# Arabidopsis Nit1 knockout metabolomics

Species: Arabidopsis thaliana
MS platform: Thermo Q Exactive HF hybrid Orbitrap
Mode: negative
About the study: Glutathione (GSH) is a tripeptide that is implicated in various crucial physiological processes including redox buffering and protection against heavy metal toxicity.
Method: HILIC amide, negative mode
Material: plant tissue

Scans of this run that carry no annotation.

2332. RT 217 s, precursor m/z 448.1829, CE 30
61.9870	100

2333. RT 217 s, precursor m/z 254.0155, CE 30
61.9871	100

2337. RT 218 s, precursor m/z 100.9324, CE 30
59.0125	2
72.9919	2
73.0282	3
73.9951	5
88.8778	1
100.9324	100

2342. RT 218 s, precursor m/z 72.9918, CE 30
72.9918	100

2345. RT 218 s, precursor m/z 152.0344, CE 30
108.0443	100
152.0345	29

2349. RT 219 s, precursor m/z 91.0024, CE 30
91.0279	100

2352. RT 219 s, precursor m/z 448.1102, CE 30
61.9870	100

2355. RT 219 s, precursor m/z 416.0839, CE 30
61.9870	100

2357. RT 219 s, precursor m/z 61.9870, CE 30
61.9870	100

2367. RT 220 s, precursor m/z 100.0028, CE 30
72.9918	100

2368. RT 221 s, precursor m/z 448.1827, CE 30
61.9870	100

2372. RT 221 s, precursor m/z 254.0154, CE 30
61.9870	100

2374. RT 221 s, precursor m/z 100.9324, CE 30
59.0124	2
73.0283	3
73.9951	2
100.9324	100

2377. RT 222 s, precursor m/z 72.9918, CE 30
72.9918	100

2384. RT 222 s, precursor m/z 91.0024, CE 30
51.2345	75
53.5533	71
56.4616	75
63.1210	100
63.2805	76
66.4253	82

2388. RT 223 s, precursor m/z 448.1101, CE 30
61.9870	100

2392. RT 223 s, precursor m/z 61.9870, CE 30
61.9870	100

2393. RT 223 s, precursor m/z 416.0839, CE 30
61.9870	100

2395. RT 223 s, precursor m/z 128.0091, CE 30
70.8995	11
82.0287	28
128.0107	100

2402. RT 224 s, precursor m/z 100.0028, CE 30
72.9918	100

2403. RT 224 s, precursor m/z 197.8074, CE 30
154.0308	7
160.8413	36
162.8383	92
197.8075	100

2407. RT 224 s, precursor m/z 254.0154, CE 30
61.9870	100

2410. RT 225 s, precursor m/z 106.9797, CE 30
79.9561	34
80.9640	7
106.9797	100

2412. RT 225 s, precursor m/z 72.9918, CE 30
72.9918	100

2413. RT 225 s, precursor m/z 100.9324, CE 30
72.9920	2
73.0284	6
73.9951	3
75.9646	2
100.9324	100

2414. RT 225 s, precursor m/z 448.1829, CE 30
61.9870	100

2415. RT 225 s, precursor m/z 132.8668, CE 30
71.0126	1
115.0028	2
132.8668	100

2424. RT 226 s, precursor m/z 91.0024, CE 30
79.5777	100
82.3662	78

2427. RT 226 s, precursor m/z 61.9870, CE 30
61.9870	100

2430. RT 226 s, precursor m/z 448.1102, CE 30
61.9870	100
